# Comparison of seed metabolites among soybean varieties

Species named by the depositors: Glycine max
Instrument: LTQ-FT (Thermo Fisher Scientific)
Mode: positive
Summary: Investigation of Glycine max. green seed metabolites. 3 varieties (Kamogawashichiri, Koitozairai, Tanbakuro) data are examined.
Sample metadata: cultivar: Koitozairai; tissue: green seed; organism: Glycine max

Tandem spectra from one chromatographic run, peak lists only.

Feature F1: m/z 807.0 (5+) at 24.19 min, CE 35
984.5 (100), 983.7 (20), 979.4 (4), 976.8 (27), 976.0 (19), 973.1 (18), 972.1 (19), 966.7 (4), 962.2 (4), 787.7 (8)

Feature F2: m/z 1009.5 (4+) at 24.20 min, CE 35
1313.0 (46), 1312.0 (100), 1311.3 (14), 1306.6 (28), 1296.4 (18), 1289.6 (15), 1279.6 (16), 1263.5 (15), 1262.7 (15), 1257.6 (22), 1249.6 (13), 1244.7 (13), 1217.4 (18), 1216.5 (69), 1215.7 (25), 1209.9 (13), 1206.9 (18), 1154.8 (12), 1154.0 (38), 984.9 (40), 984.0 (58), 980.6 (14), 979.7 (17), 977.1 (12), 976.2 (28), 965.1 (17), 963.0 (53), 962.2 (79), 958.0 (13), 957.2 (19), 955.2 (27), 951.6 (17), 950.8 (17), 947.1 (16), 912.0 (13), 905.0 (14)

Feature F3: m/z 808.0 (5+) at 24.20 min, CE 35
984.9 (70), 984.1 (100), 981.2 (4), 980.2 (6), 977.6 (4), 976.9 (20), 976.1 (30), 973.9 (4), 973.2 (14), 972.4 (35), 966.4 (5), 965.0 (4), 947.3 (5), 787.9 (7)

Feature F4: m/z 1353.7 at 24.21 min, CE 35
1326.5 (14), 1310.5 (13), 1309.5 (6), 1307.3 (61), 1282.8 (24), 1267.6 (10), 1191.1 (34), 1161.9 (6), 1011.8 (7), 957.9 (6), 939.6 (15), 852.8 (16), 835.2 (20), 824.3 (8), 817.6 (8), 813.0 (7), 779.3 (13), 777.2 (7), 703.4 (14), 665.9 (9), 651.1 (11), 633.1 (46), 615.3 (100), 597.3 (64), 579.4 (17), 539.5 (9), 535.1 (7), 521.3 (6), 477.2 (7), 457.5 (14), 439.4 (66), 423.8 (7), 422.6 (12), 421.5 (29), 399.6 (7), 381.5 (13)

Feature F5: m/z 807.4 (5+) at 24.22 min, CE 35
984.5 (100), 983.8 (26), 980.8 (8), 979.8 (7), 977.3 (7), 976.5 (28), 975.9 (10), 972.9 (9), 972.2 (23), 966.7 (4), 788.0 (6), 787.3 (5)

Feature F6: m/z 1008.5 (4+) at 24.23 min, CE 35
1313.4 (9), 1312.5 (36), 1311.7 (56), 1307.2 (8), 1306.0 (24), 1301.1 (11), 1297.3 (12), 1262.8 (8), 1258.4 (8), 1249.8 (15), 1239.3 (10), 1217.7 (26), 1216.6 (75), 1215.9 (48), 1207.4 (15), 1206.6 (14), 1201.4 (19), 1160.9 (9), 1154.7 (15), 984.8 (19), 984.0 (17), 981.1 (12), 980.2 (11), 977.2 (10), 976.3 (17), 972.3 (16), 969.0 (12), 964.9 (12), 962.6 (100), 961.9 (15), 957.2 (9), 956.5 (12), 955.1 (20), 951.5 (8), 950.6 (17), 929.2 (8)

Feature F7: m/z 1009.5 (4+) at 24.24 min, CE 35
1312.8 (25), 1312.1 (81), 1311.3 (38), 1305.9 (12), 1302.4 (14), 1301.8 (14), 1296.7 (20), 1279.2 (12), 1276.8 (12), 1263.1 (23), 1250.1 (18), 1217.0 (77), 1216.0 (100), 1207.4 (27), 1206.5 (44), 1201.2 (23), 1183.1 (19), 1154.0 (23), 993.2 (15), 984.3 (68), 983.7 (12), 981.2 (17), 979.8 (35), 977.1 (17), 976.4 (19), 974.9 (12), 971.8 (14), 969.3 (18), 962.5 (73), 961.9 (26), 958.6 (18), 957.6 (30), 955.3 (36), 950.9 (12), 933.0 (16), 925.8 (12)

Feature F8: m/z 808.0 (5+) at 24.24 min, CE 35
985.7 (4), 984.8 (76), 984.1 (100), 980.9 (8), 980.2 (5), 977.9 (6), 976.4 (62), 973.1 (17), 972.3 (32), 971.6 (7), 967.1 (5), 966.2 (7), 947.4 (6), 787.6 (12)

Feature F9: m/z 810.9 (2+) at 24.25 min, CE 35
1221.7 (11), 1166.6 (4), 1165.6 (10), 1164.6 (21), 1066.6 (5), 1065.6 (9), 994.5 (4), 793.7 (7), 789.2 (4), 788.1 (14), 737.6 (20), 736.6 (100), 728.1 (6), 722.7 (13), 681.1 (17), 680.1 (58), 666.2 (14)

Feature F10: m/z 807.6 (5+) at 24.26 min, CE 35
985.5 (5), 984.4 (100), 980.8 (5), 979.7 (5), 977.0 (6), 976.2 (28), 972.9 (15), 972.0 (11), 947.3 (4), 788.2 (7)

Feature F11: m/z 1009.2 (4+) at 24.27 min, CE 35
1313.0 (18), 1312.0 (100), 1307.7 (10), 1306.9 (14), 1305.7 (15), 1302.5 (30), 1301.3 (13), 1295.5 (11), 1286.6 (10), 1263.1 (33), 1250.0 (25), 1224.4 (14), 1216.8 (41), 1216.0 (60), 1210.5 (18), 1207.3 (27), 1206.4 (24), 1155.9 (11), 1155.0 (12), 1154.1 (16), 985.0 (30), 984.1 (44), 981.1 (13), 980.0 (19), 977.3 (17), 976.5 (10), 972.7 (10), 971.6 (10), 963.4 (13), 962.5 (89), 957.7 (31), 955.6 (21), 950.9 (16), 937.6 (13), 910.8 (10), 904.8 (10)

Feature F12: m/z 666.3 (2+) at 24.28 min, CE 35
1059.1 (5), 1024.0 (12), 1023.1 (31), 937.1 (10), 848.4 (7), 847.3 (31), 846.6 (5), 830.3 (4), 829.2 (9), 811.2 (5), 775.3 (11), 631.2 (5), 599.1 (7), 593.1 (100), 581.3 (7), 542.0 (5), 512.8 (6), 512.1 (10), 503.1 (38), 497.2 (7), 469.7 (4), 469.0 (26), 461.1 (4), 455.3 (7), 424.0 (4), 415.3 (15), 406.1 (4), 396.9 (4), 379.0 (9), 231.0 (4)

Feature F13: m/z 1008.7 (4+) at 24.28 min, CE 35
1312.8 (30), 1311.8 (71), 1306.5 (48), 1305.6 (14), 1302.5 (39), 1300.6 (17), 1297.7 (18), 1295.9 (31), 1263.8 (12), 1249.9 (17), 1243.0 (12), 1217.6 (17), 1216.7 (53), 1215.9 (100), 1210.4 (18), 1207.4 (20), 1206.8 (13), 1183.6 (20), 1177.4 (12), 1159.1 (27), 1153.8 (23), 1145.2 (18), 990.2 (21), 989.3 (16), 981.1 (13), 977.9 (15), 977.3 (18), 976.3 (48), 972.4 (14), 962.8 (67), 957.7 (68), 955.1 (21), 954.1 (18), 951.1 (25), 943.6 (27), 915.0 (16)

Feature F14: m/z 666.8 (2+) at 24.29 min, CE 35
1024.2 (10), 1023.1 (31), 937.1 (11), 848.1 (9), 847.1 (29), 811.1 (5), 775.2 (11), 647.8 (4), 635.2 (4), 631.1 (5), 599.2 (9), 593.2 (100), 585.0 (6), 584.0 (5), 581.1 (5), 554.3 (6), 542.5 (15), 512.1 (16), 503.1 (39), 479.2 (4), 469.2 (34), 461.1 (6), 455.4 (7), 415.1 (15), 406.3 (6), 379.2 (10)

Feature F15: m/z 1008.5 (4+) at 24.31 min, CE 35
1313.0 (11), 1312.2 (32), 1311.5 (21), 1307.4 (7), 1306.3 (9), 1303.0 (6), 1296.1 (10), 1257.6 (6), 1254.1 (7), 1250.5 (18), 1249.5 (10), 1234.2 (7), 1217.8 (9), 1216.8 (55), 1216.0 (44), 1206.6 (18), 1201.9 (16), 1201.2 (18), 1191.0 (6), 1186.6 (7), 1154.7 (8), 1154.0 (18), 984.3 (36), 980.5 (6), 979.6 (13), 977.4 (6), 976.3 (10), 972.4 (18), 965.0 (8), 962.4 (100), 957.8 (19), 953.1 (9), 951.9 (11), 937.5 (9), 936.6 (6), 926.4 (7)

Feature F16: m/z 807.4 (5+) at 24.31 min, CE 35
984.8 (100), 984.0 (76), 980.6 (6), 977.0 (15), 976.2 (38), 972.6 (27), 971.8 (15), 969.4 (5), 947.3 (5), 787.8 (15)

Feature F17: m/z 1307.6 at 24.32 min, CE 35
1287.8 (16), 1286.1 (11), 1272.8 (11), 1271.9 (17), 1260.5 (19), 1246.6 (23), 1245.5 (72), 1244.9 (100), 1239.6 (19), 1238.6 (22), 1234.6 (18), 1229.9 (16), 1227.6 (22), 1216.2 (23), 1200.5 (6), 1186.0 (5), 1177.6 (18), 1173.6 (44), 1163.1 (29), 1161.8 (17), 1160.7 (28), 1128.9 (20), 1123.9 (17), 1072.9 (4), 984.3 (7), 930.5 (8), 876.7 (8), 829.3 (16), 805.8 (4), 666.7 (5), 634.8 (5), 617.5 (10), 579.0 (13), 518.6 (7)

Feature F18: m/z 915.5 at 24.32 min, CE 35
782.9 (12), 765.0 (34), 764.3 (7), 747.5 (6), 729.2 (9), 633.1 (15), 618.3 (7), 617.1 (6), 615.2 (100), 606.4 (4), 605.1 (7), 599.2 (13), 597.3 (81), 589.4 (5), 588.7 (17), 581.4 (7), 579.3 (19), 571.4 (20), 553.2 (10), 535.5 (8), 457.3 (38), 441.3 (23), 439.3 (96), 423.2 (20), 421.5 (96), 403.4 (9), 353.3 (4), 351.4 (4)

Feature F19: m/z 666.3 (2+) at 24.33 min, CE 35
1023.8 (14), 1023.0 (39), 937.2 (20), 847.2 (56), 829.0 (5), 811.2 (9), 775.0 (22), 703.2 (7), 649.3 (9), 648.1 (14), 646.9 (9), 631.0 (18), 619.2 (6), 599.1 (18), 593.2 (100), 585.6 (6), 584.8 (9), 581.1 (7), 575.7 (7), 563.2 (8), 554.2 (11), 512.1 (16), 504.5 (5), 503.1 (28), 495.3 (6), 494.5 (7), 469.0 (19), 460.9 (5), 460.3 (9), 437.4 (10), 415.4 (20), 406.0 (6), 397.2 (10), 379.3 (6), 309.2 (5), 307.3 (11)

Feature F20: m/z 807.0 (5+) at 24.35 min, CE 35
984.4 (100), 977.1 (16), 976.1 (20), 972.8 (9), 972.1 (18)

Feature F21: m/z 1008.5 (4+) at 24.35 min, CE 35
1313.4 (13), 1312.5 (53), 1311.6 (42), 1306.8 (16), 1305.9 (14), 1302.5 (20), 1301.7 (11), 1297.2 (16), 1296.4 (13), 1295.6 (18), 1263.2 (11), 1249.5 (13), 1243.2 (11), 1217.1 (34), 1216.1 (100), 1207.9 (13), 1206.9 (19), 1206.1 (12), 1200.9 (12), 1170.7 (16), 1154.1 (32), 984.3 (56), 980.8 (20), 977.0 (22), 976.1 (19), 972.5 (14), 969.8 (12), 963.5 (13), 962.6 (59), 961.9 (13), 960.0 (12), 958.2 (16), 955.2 (21), 951.5 (14), 950.7 (16), 938.1 (12)

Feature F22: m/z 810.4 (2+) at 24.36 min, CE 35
1222.7 (5), 1221.7 (9), 1165.5 (12), 1164.5 (20), 1065.6 (9), 994.6 (4), 793.6 (8), 788.9 (7), 788.1 (11), 737.6 (21), 736.6 (100), 727.7 (4), 722.7 (16), 680.6 (39), 679.8 (38), 667.1 (5), 666.2 (18)

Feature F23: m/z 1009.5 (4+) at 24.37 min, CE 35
1313.2 (14), 1312.4 (58), 1311.6 (63), 1307.0 (16), 1306.0 (29), 1302.1 (17), 1295.7 (13), 1262.8 (12), 1250.4 (20), 1249.4 (16), 1217.3 (35), 1216.6 (53), 1215.8 (69), 1210.5 (11), 1206.9 (38), 1201.9 (11), 1183.0 (13), 1154.9 (18), 1153.9 (16), 993.2 (20), 984.8 (31), 984.0 (61), 980.6 (20), 979.7 (22), 977.9 (15), 977.2 (26), 976.2 (14), 973.3 (15), 971.6 (13), 963.4 (12), 962.6 (100), 958.5 (12), 957.7 (30), 956.1 (20), 951.9 (14), 951.0 (18)

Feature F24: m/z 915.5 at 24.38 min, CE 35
895.5 (6), 784.5 (8), 766.0 (5), 764.8 (48), 693.2 (5), 633.1 (9), 632.2 (6), 617.3 (8), 615.1 (97), 599.2 (17), 598.6 (7), 597.3 (91), 589.2 (21), 581.3 (6), 579.4 (9), 571.4 (19), 567.1 (9), 553.2 (12), 545.2 (6), 535.6 (9), 527.2 (5), 457.3 (54), 455.1 (7), 442.4 (6), 441.5 (6), 440.8 (6), 439.5 (100), 423.4 (21), 422.5 (7), 421.4 (58), 419.4 (5), 403.3 (10), 365.0 (6), 337.4 (8), 321.4 (5), 273.3 (9)

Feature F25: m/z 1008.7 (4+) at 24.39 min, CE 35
1313.5 (15), 1312.6 (30), 1311.8 (83), 1306.5 (20), 1303.3 (20), 1302.2 (24), 1297.0 (13), 1278.7 (20), 1267.7 (13), 1244.2 (22), 1217.5 (25), 1216.6 (100), 1215.7 (34), 1208.2 (12), 1207.3 (20), 1206.5 (23), 1202.3 (14), 1201.1 (18), 1196.4 (12), 1154.1 (17), 1145.3 (14), 989.0 (14), 984.3 (75), 980.3 (34), 977.4 (18), 966.0 (12), 962.6 (88), 961.9 (21), 958.6 (25), 957.6 (27), 955.1 (20), 950.2 (22), 947.9 (14), 937.7 (17), 936.6 (17), 930.8 (20)

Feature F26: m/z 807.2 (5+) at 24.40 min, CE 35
984.5 (100), 983.7 (8), 980.7 (7), 977.3 (9), 976.6 (14), 976.0 (19), 972.9 (10), 972.1 (16), 969.0 (4), 787.8 (6)

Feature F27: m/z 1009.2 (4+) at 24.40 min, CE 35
1312.6 (29), 1311.8 (100), 1306.7 (22), 1305.7 (24), 1301.9 (32), 1250.2 (20), 1249.4 (33), 1217.5 (23), 1216.6 (71), 1215.9 (77), 1207.3 (51), 1206.5 (50), 1201.4 (33), 1161.0 (21), 1154.2 (53), 984.9 (23), 984.1 (45), 981.1 (19), 980.1 (32), 978.0 (16), 977.1 (28), 976.1 (46), 974.4 (17), 973.2 (20), 972.3 (16), 966.3 (16), 965.4 (19), 963.1 (52), 962.2 (82), 958.3 (27), 957.4 (33), 956.7 (16), 955.7 (28), 952.4 (25), 947.1 (24), 937.4 (18)

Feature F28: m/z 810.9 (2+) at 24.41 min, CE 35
1222.6 (6), 1221.6 (9), 1166.6 (4), 1165.6 (11), 1164.6 (20), 1066.7 (5), 1065.6 (11), 793.6 (7), 788.7 (8), 787.9 (10), 737.6 (22), 736.7 (100), 727.7 (6), 722.7 (15), 681.7 (4), 681.0 (12), 680.0 (64), 666.9 (5), 666.1 (20)

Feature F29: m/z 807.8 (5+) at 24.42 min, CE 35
984.5 (100), 983.7 (17), 981.0 (5), 980.1 (4), 977.5 (6), 976.4 (35), 973.1 (10), 972.2 (21), 787.7 (6)

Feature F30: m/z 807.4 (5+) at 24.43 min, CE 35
984.7 (100), 983.9 (39), 981.0 (6), 980.4 (7), 976.9 (13), 976.3 (32), 973.1 (7), 972.3 (28), 969.9 (5), 968.8 (4), 966.5 (5), 965.3 (4), 947.4 (7), 787.7 (9), 782.1 (4)

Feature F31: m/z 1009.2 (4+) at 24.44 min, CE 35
1312.0 (66), 1307.1 (48), 1305.7 (23), 1302.4 (19), 1301.4 (20), 1296.0 (27), 1287.0 (15), 1250.8 (23), 1247.8 (21), 1234.0 (22), 1220.7 (15), 1216.8 (100), 1215.9 (91), 1210.5 (17), 1208.6 (18), 1207.7 (17), 1206.8 (25), 1201.8 (16), 1132.8 (21), 987.5 (17), 985.1 (31), 984.1 (52), 980.7 (22), 979.9 (34), 976.5 (33), 975.6 (21), 972.4 (28), 964.9 (20), 962.6 (77), 962.0 (28), 956.2 (19), 955.3 (18), 952.0 (16), 951.1 (16), 937.5 (16), 934.0 (16)

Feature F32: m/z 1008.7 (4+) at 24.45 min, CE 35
1312.5 (25), 1311.7 (87), 1303.5 (17), 1302.6 (23), 1301.7 (11), 1296.7 (11), 1295.5 (13), 1253.7 (13), 1249.6 (15), 1245.2 (15), 1216.9 (39), 1216.1 (91), 1215.3 (11), 1210.5 (11), 1206.6 (46), 1203.5 (12), 1183.3 (17), 1174.4 (14), 1170.6 (15), 1161.2 (14), 1154.6 (19), 985.4 (13), 984.5 (48), 983.6 (27), 981.0 (12), 979.6 (25), 977.4 (13), 975.9 (12), 962.4 (100), 958.6 (11), 957.9 (29), 951.6 (21), 950.5 (14), 947.7 (15), 916.6 (16), 911.3 (12)

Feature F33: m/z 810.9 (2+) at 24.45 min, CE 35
1222.7 (6), 1221.6 (10), 1165.5 (11), 1164.6 (20), 1066.5 (5), 1065.4 (8), 793.5 (8), 789.2 (5), 788.1 (14), 737.6 (26), 736.6 (100), 728.4 (4), 722.6 (16), 681.1 (14), 680.1 (56), 666.5 (12), 665.8 (8)

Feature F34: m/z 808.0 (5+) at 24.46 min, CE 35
984.6 (100), 983.9 (18), 980.8 (5), 979.9 (4), 977.2 (8), 976.3 (27), 972.9 (9), 972.1 (15), 787.5 (6)

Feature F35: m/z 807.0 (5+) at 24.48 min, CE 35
984.8 (100), 983.9 (38), 980.3 (10), 977.4 (7), 976.6 (36), 975.8 (9), 973.2 (10), 972.3 (32), 966.4 (7), 962.0 (5), 947.3 (6), 787.9 (9)

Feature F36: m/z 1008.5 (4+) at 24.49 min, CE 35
1312.8 (41), 1311.8 (100), 1306.7 (36), 1305.7 (13), 1302.2 (17), 1300.9 (12), 1296.7 (16), 1295.9 (12), 1287.0 (14), 1263.2 (14), 1217.1 (22), 1216.4 (58), 1215.7 (54), 1207.1 (30), 1206.4 (29), 1201.6 (13), 1197.4 (14), 1183.1 (25), 1154.1 (27), 985.6 (14), 984.8 (27), 984.1 (37), 981.0 (42), 980.0 (39), 977.2 (38), 972.5 (27), 963.6 (10), 962.9 (28), 962.3 (88), 960.1 (10), 958.5 (12), 957.5 (12), 955.0 (27), 950.4 (18), 947.6 (12), 905.9 (10)

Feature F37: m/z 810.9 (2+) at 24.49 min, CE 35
1222.5 (11), 1221.6 (19), 1165.6 (25), 1164.5 (32), 1066.6 (6), 1065.5 (12), 994.6 (9), 794.5 (5), 793.6 (9), 792.8 (8), 789.0 (10), 788.2 (27), 780.4 (5), 738.1 (8), 737.1 (100), 736.4 (87), 727.7 (15), 723.5 (5), 722.7 (28), 681.6 (6), 680.9 (16), 680.1 (92), 667.2 (5), 666.2 (37), 308.4 (5)

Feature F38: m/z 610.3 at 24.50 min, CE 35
578.4 (8), 577.3 (25), 449.3 (25), 448.3 (100), 436.3 (13), 398.3 (22), 397.2 (99), 368.2 (11), 365.3 (12), 236.2 (7), 195.2 (16)

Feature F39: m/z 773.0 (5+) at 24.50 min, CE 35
942.0 (100), 941.4 (37), 938.5 (6), 937.5 (4), 935.0 (5), 934.3 (6), 929.6 (21), 753.6 (7)

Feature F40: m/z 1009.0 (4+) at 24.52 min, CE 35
1313.1 (15), 1312.1 (69), 1311.4 (49), 1305.8 (18), 1302.9 (20), 1301.1 (18), 1296.6 (12), 1295.4 (19), 1291.7 (16), 1286.3 (12), 1263.4 (12), 1262.5 (18), 1254.1 (14), 1250.8 (14), 1224.2 (15), 1217.7 (14), 1216.8 (62), 1215.9 (88), 1207.2 (17), 1206.3 (19), 1201.8 (14), 1201.0 (24), 1161.6 (16), 1154.0 (19), 985.2 (26), 984.1 (66), 980.6 (22), 979.5 (23), 976.4 (18), 969.6 (14), 963.0 (20), 962.3 (100), 957.9 (22), 954.9 (13), 951.1 (26), 948.5 (14)
